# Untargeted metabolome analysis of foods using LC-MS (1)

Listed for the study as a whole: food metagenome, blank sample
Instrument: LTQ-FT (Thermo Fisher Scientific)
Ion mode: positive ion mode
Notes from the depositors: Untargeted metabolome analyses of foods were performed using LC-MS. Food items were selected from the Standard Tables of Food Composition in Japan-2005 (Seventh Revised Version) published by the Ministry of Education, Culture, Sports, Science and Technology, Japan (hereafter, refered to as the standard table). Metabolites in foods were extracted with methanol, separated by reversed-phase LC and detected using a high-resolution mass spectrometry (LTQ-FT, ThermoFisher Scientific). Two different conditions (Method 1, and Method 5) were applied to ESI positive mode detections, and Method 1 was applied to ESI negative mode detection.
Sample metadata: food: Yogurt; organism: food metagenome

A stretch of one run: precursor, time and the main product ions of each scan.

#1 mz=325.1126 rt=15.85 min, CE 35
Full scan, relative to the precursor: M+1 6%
**High (over 30%)** 268.1867; 269.2155
**Mid (5 to 30%)** 162.8771

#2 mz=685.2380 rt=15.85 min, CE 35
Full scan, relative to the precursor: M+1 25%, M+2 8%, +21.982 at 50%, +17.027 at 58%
**High (over 30%)** 495.3419; 589.2958
**Mid (5 to 30%)** 507.0537; 515.9753; 664.6238

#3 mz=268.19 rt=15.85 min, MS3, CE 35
**High (over 30%)** 212.1955

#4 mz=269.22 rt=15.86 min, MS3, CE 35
**High (over 30%)** 213.2079
**Mid (5 to 30%)** 212.1493

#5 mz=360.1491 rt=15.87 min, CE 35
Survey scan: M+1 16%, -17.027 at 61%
**High (over 30%)** 343.0535
**Mid (5 to 30%)** 306.7551; 324.8855; 342.4196

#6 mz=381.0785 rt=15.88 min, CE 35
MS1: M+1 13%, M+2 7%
**High (over 30%)** 228.8398; 297.9427; 345.1544; 351.3407; 363.2986

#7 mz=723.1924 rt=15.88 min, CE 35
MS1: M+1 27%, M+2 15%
**High (over 30%)** 381.1028; 636.9827
**Mid (5 to 30%)** 365.3270; 551.6725

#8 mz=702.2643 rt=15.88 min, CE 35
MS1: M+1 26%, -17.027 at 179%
**High (over 30%)** 686.6055
**Mid (5 to 30%)** 259.0380; 443.1497; 532.1431
**Low (up to 5%)** 463.0509; 571.3799

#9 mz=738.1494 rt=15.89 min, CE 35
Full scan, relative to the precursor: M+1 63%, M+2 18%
**High (over 30%)** 456.1245
**Mid (5 to 30%)** 719.8891
**Low (up to 5%)** 558.1127; 619.1550; 679.4177; 711.0383

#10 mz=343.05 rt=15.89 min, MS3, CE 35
**High (over 30%)** 324.9111
**Low (up to 5%)** 288.6785

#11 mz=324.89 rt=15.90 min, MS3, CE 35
**High (over 30%)** 162.7690

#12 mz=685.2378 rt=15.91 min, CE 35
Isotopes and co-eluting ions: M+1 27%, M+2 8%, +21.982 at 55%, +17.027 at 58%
**High (over 30%)** 343.0475; 486.8289; 505.0109; 648.8357; 667.0673
**Mid (5 to 30%)** 325.0427

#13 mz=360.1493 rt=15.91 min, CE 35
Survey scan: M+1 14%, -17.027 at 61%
**High (over 30%)** 342.9454
**Mid (5 to 30%)** 324.8708

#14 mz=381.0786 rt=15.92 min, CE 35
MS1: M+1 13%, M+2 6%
**High (over 30%)** 276.1429; 363.2683
**Mid (5 to 30%)** 309.0797

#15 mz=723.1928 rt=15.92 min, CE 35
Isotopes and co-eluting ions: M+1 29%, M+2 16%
**High (over 30%)** 380.9161; 522.2853

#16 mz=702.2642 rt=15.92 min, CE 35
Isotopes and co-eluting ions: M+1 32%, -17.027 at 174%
**High (over 30%)** 625.2281; 686.5256
**Mid (5 to 30%)** 267.2997; 486.2934; 494.4871

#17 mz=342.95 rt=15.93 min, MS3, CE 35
**High (over 30%)** 324.7861

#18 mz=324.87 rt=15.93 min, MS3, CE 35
**High (over 30%)** 163.0725

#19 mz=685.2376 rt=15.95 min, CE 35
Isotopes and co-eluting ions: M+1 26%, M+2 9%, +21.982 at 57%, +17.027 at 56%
**High (over 30%)** 343.0819; 495.1332; 504.5421; 635.4141; 648.9390; 667.2271
**Mid (5 to 30%)** 324.1270; 325.1895; 468.5007

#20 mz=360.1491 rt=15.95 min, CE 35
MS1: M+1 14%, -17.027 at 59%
**High (over 30%)** 342.8687
**Mid (5 to 30%)** 306.8061; 324.8888
**Low (up to 5%)** 288.7516

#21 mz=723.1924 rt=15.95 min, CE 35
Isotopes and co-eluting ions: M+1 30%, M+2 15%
**High (over 30%)** 381.2442
**Mid (5 to 30%)** 492.7691; 625.6146; 693.7978

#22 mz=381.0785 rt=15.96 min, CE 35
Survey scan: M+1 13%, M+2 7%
**High (over 30%)** 291.3588; 297.0896; 372.8329
**Mid (5 to 30%)** 286.7493; 289.2592; 303.3243

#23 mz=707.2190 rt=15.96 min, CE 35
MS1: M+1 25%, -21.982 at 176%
**High (over 30%)** 365.2379

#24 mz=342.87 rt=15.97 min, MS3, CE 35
**High (over 30%)** 150.3166; 324.7487

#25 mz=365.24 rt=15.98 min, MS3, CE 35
**High (over 30%)** 305.1160; 347.1412
**Mid (5 to 30%)** 185.1272; 203.1078
**Low (up to 5%)** 275.0346

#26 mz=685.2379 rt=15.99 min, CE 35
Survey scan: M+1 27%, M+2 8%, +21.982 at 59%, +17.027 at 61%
**High (over 30%)** 324.8624; 343.0631; 504.9592; 666.9799
**Mid (5 to 30%)** 261.0491; 450.8214; 486.9004; 649.4577

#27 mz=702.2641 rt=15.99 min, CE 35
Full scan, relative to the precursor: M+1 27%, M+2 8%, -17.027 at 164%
**High (over 30%)** 611.8984; 685.1172

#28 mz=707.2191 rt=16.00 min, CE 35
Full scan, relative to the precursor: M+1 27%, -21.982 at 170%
**High (over 30%)** 365.2274

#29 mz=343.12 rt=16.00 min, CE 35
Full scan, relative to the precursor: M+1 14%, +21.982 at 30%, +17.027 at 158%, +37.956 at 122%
**High (over 30%)** 324.8966
**Mid (5 to 30%)** 162.8145; 180.7888; 327.1027

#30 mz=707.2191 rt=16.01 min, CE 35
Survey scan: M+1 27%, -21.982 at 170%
**High (over 30%)** 365.1849; 366.2185
**Low (up to 5%)** 537.3327
